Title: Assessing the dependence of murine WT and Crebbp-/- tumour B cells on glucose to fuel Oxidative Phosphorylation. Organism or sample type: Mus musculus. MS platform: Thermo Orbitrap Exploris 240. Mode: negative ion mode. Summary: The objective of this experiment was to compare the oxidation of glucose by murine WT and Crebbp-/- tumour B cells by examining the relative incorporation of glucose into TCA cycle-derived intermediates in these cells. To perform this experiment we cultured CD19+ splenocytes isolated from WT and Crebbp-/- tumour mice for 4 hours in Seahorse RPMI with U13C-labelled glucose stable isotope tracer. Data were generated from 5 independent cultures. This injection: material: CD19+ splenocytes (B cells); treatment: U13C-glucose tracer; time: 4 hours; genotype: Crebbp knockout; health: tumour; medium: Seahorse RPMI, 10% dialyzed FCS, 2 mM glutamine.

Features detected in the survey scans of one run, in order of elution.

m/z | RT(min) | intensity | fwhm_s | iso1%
611.145 | 10.28 | 8.5e4 | 11 | -
312.891 | 10.28 | 5.5e4 | 32 | -
330.902 | 10.28 | 4.8e4 | 15 | -
301.023 | 10.28 | 4.3e4 | 124 | -
138.971 | 10.31 | 2.0e5 | 8 | -
166.975 | 10.31 | 8.3e4 | 8 | -
180.981 | 10.31 | 5.2e4 | 51 | -
247.963 | 10.31 | 4.4e4 | 5 | -
116.929 | 10.32 | 5.8e5 | 4 | -
274.872 | 10.32 | 3.9e5 | 5 | -
272.883 | 10.32 | 2.0e5 | 4 | -
169.985 | 10.32 | 1.8e5 | 7 | -
195.906 | 10.32 | 1.6e5 | 5 | -
192.911 | 10.32 | 6.2e4 | 3 | -
196.885 | 10.34 | 2.6e5 | 6 | -
264.942 | 10.34 | 1.5e5 | 7 | -
81.046 | 10.36 | 7.6e5 | 30 | -
267.953 | 10.36 | 3.2e5 | 7 | -
270.925 | 10.36 | 2.0e5 | 35 | -
176.926 | 10.36 | 8.0e4 | 7 | -
332.881 | 10.36 | 6.1e4 | 27 | -
79.957 | 10.36 | 4.4e4 | 188 | -
254.904 | 10.37 | 4.5e5 | 27 | -
216.919 | 10.37 | 3.8e5 | 10 | -
308.048 | 10.37 | 3.6e5 | 8 | 7
98.956 | 10.37 | 3.4e5 | 10 | -
252.915 | 10.37 | 2.1e5 | 23 | -
314.896 | 10.37 | 2.1e5 | 10 | -
236.893 | 10.37 | 8.7e4 | 13 | -
434.854 | 10.37 | 7.9e4 | 16 | -
288.987 | 10.37 | 7.6e4 | 30 | -
175.937 | 10.37 | 7.3e4 | 12 | -
238.901 | 10.37 | 6.1e4 | 12 | -
504.001 | 10.37 | 3.9e4 | 8 | -
196.923 | 10.39 | 4.6e5 | 7 | -
216.909 | 10.39 | 3.1e5 | 6 | -
196.932 | 10.39 | 1.2e5 | 7 | -
336.878 | 10.39 | 1.1e5 | 10 | -
406.025 | 10.39 | 9.0e4 | 10 | -
428.006 | 10.39 | 8.4e4 | 10 | -
195.927 | 10.39 | 6.6e4 | 8 | -
98.964 | 10.39 | 6.1e4 | 11 | -
525.983 | 10.39 | 5.8e4 | 13 | -
247.057 | 10.39 | 5.7e4 | 8 | -
336.869 | 10.39 | 5.3e4 | 6 | -
334.870 | 10.39 | 5.3e4 | 9 | -
176.917 | 10.39 | 5.1e4 | 7 | -
454.829 | 10.39 | 4.8e4 | 9 | -
232.884 | 10.39 | 4.3e4 | 7 | -
406.015 | 10.39 | 4.2e4 | 7 | -
272.914 | 10.40 | 2.2e5 | 13 | -
118.942 | 10.40 | 6.6e4 | 9 | -
97.960 | 10.40 | 6.0e4 | 9 | -
350.892 | 10.40 | 5.9e4 | 29 | -
330.892 | 10.40 | 5.2e4 | 39 | -
76.988 | 10.42 | 8.8e4 | 5 | -
78.959 | 10.43 | 7.4e5 | 7 | -
96.962 | 10.43 | 4.9e4 | 10 | -
111.009 | 10.45 | 3.2e5 | 7 | 10
348.903 | 10.45 | 1.7e5 | 48 | -
132.029 | 10.45 | 5.3e4 | 7 | -
86.033 | 10.45 | 4.7e4 | 8 | -
176.019 | 10.46 | 1.7e5 | 7 | -
254.875 | 10.48 | 5.6e4 | 131 | -
354.838 | 10.50 | 4.4e4 | 19 | -
476.820 | 10.51 | 3.7e4 | 46 | -
117.929 | 10.53 | 1.2e5 | 6 | -
623.971 | 10.54 | 5.6e4 | 34 | -
78.959 | 10.56 | 6.7e5 | 49 | -
640.140 | 10.56 | 3.7e4 | 8 | -
276.895 | 10.59 | 6.5e4 | 140 | -
295.984 | 10.59 | 6.1e4 | 7 | -
165.058 | 10.62 | 9.4e4 | 8 | -
189.040 | 10.62 | 5.7e4 | 11 | -
272.883 | 10.67 | 6.6e5 | 5 | -
195.906 | 10.67 | 5.6e5 | 5 | 7
197.895 | 10.67 | 2.5e5 | 8 | -
178.884 | 10.67 | 1.7e5 | 7 | -
352.850 | 10.67 | 1.5e5 | 7 | -
117.929 | 10.67 | 1.4e5 | 4 | -
275.872 | 10.67 | 1.4e5 | 6 | -
273.883 | 10.67 | 1.3e5 | 5 | -
350.860 | 10.67 | 1.2e5 | 7 | -
610.090 | 10.67 | 6.9e4 | 9 | -
442.017 | 10.68 | 2.9e5 | 26 | 11
154.966 | 10.68 | 1.1e5 | 23 | -
209.030 | 10.70 | 1.7e5 | 37 | -
175.025 | 10.70 | 4.2e4 | 26 | -
238.910 | 10.72 | 1.4e5 | 155 | -
547.975 | 10.72 | 5.8e4 | 129 | -
313.004 | 10.73 | 7.7e4 | 32 | -
296.869 | 10.73 | 3.7e4 | 35 | -
487.978 | 10.75 | 1.5e5 | 41 | -
294.906 | 10.75 | 4.0e4 | 136 | -
390.981 | 10.75 | 3.7e4 | 77 | -
314.880 | 10.76 | 2.6e5 | 35 | -
447.034 | 10.76 | 9.5e4 | 27 | 20
165.058 | 10.76 | 9.4e4 | 9 | -
390.950 | 10.76 | 3.8e4 | 90 | -
396.854 | 10.78 | 3.9e4 | 85 | -
482.961 | 10.81 | 2.0e5 | 48 | -
248.939 | 10.81 | 6.0e4 | 8 | -
246.936 | 10.81 | 5.4e4 | 8 | -
461.160 | 10.81 | 4.5e4 | 120 | -
326.916 | 10.83 | 7.3e4 | 9 | -
324.914 | 10.83 | 6.5e4 | 9 | -
328.920 | 10.83 | 6.3e4 | 8 | -
117.929 | 10.84 | 2.6e5 | 4 | -
118.918 | 10.84 | 7.8e4 | 6 | -
250.942 | 10.84 | 5.2e4 | 8 | -
265.148 | 10.84 | 4.3e4 | 98 | -
428.016 | 10.89 | 1.8e5 | 153 | -
272.883 | 10.92 | 6.3e5 | 5 | -
117.929 | 10.92 | 2.7e5 | 4 | -
273.883 | 10.92 | 1.2e5 | 5 | -
205.035 | 10.92 | 5.9e4 | 45 | -
386.035 | 10.94 | 4.7e4 | 118 | -
174.947 | 10.95 | 7.7e5 | 78 | -
234.914 | 10.95 | 3.1e5 | 71 | -
330.902 | 10.95 | 1.8e5 | 64 | -
149.009 | 10.95 | 9.1e4 | 124 | -
172.993 | 10.95 | 4.6e4 | 95 | -
252.924 | 10.97 | 4.2e5 | 71 | -
139.007 | 10.97 | 4.1e5 | 117 | -
116.983 | 10.97 | 1.2e5 | 40 | -
358.869 | 10.97 | 4.3e4 | 74 | -
193.026 | 10.98 | 1.0e5 | 21 | -
117.929 | 11.00 | 3.9e5 | 6 | -
165.058 | 11.00 | 8.8e4 | 12 | -
192.911 | 11.05 | 2.6e5 | 6 | -
350.860 | 11.05 | 1.6e5 | 6 | -
273.883 | 11.05 | 1.6e5 | 6 | -
196.903 | 11.05 | 9.8e4 | 6 | -
232.925 | 11.05 | 6.3e4 | 7 | -
316.888 | 11.05 | 4.9e4 | 44 | -
193.026 | 11.08 | 1.6e5 | 6 | -
136.962 | 11.08 | 1.1e5 | 181 | -
348.912 | 11.09 | 8.8e4 | 60 | -
175.946 | 11.09 | 4.2e4 | 71 | -
235.913 | 11.11 | 3.8e4 | 87 | -
220.900 | 11.13 | 4.4e4 | 132 | -
253.924 | 11.14 | 5.0e4 | 63 | -
248.023 | 11.16 | 6.4e4 | 11 | -
312.891 | 11.21 | 1.9e5 | 65 | -
118.952 | 11.21 | 1.7e5 | 178 | -
590.064 | 11.21 | 1.3e5 | 9 | -
585.047 | 11.22 | 1.7e5 | 9 | 15
173.009 | 11.22 | 1.6e5 | 28 | -
294.993 | 11.22 | 7.4e4 | 32 | -
286.013 | 11.24 | 2.5e5 | 142 | -
136.950 | 11.25 | 4.4e4 | 129 | -
273.883 | 11.29 | 1.1e5 | 4 | -
350.860 | 11.29 | 1.0e5 | 6 | -
81.046 | 11.30 | 6.8e5 | 20 | -
272.883 | 11.35 | 6.1e5 | 4 | -
195.906 | 11.35 | 5.6e5 | 4 | 8
192.911 | 11.35 | 2.0e5 | 4 | -
273.883 | 11.35 | 1.0e5 | 4 | -
350.860 | 11.35 | 8.7e4 | 6 | -
196.903 | 11.35 | 7.9e4 | 7 | -
192.920 | 11.38 | 9.2e4 | 247 | -
152.927 | 11.40 | 5.5e4 | 174 | -
187.996 | 11.41 | 5.5e4 | 62 | -
165.058 | 11.43 | 9.2e4 | 69 | -
541.127 | 11.44 | 4.8e4 | 115 | -
78.959 | 11.46 | 4.4e5 | 8 | -
449.998 | 11.48 | 8.4e4 | 115 | -
519.145 | 11.48 | 4.9e4 | 123 | -
260.892 | 11.49 | 7.7e4 | 125 | -
117.929 | 11.51 | 1.8e5 | 4 | -
114.934 | 11.51 | 6.8e4 | 4 | -
170.997 | 11.54 | 6.9e5 | 13 | -
81.046 | 11.54 | 6.6e5 | 23 | -
481.977 | 11.56 | 4.6e4 | 73 | -
78.959 | 11.57 | 4.2e5 | 5 | -
312.972 | 11.57 | 7.5e4 | 92 | -
471.980 | 11.57 | 3.7e4 | 40 | -
117.929 | 11.67 | 3.5e5 | 4 | -
114.934 | 11.67 | 1.6e5 | 4 | -
273.883 | 11.67 | 1.4e5 | 4 | -
118.927 | 11.67 | 9.6e4 | 9 | -
236.921 | 11.70 | 3.8e4 | 90 | -
195.906 | 11.73 | 7.7e5 | 4 | 8
272.883 | 11.73 | 7.6e5 | 4 | -
117.929 | 11.73 | 3.0e5 | 4 | -
192.911 | 11.73 | 2.2e5 | 4 | -
273.883 | 11.73 | 1.5e5 | 4 | -
114.934 | 11.73 | 1.3e5 | 4 | -
350.860 | 11.73 | 1.0e5 | 4 | -
196.903 | 11.73 | 9.4e4 | 4 | -
196.905 | 11.73 | 6.2e4 | 13 | -
170.997 | 11.76 | 6.6e5 | 67 | -
307.995 | 11.78 | 1.1e5 | 120 | -
209.009 | 11.81 | 4.1e4 | 13 | -
195.033 | 11.86 | 8.1e4 | 85 | -
272.992 | 11.89 | 9.5e4 | 12 | -
81.046 | 11.91 | 6.4e5 | 18 | -
176.942 | 11.91 | 7.3e4 | 215 | -
196.036 | 11.91 | 4.0e4 | 76 | -
117.929 | 11.92 | 1.9e5 | 5 | -
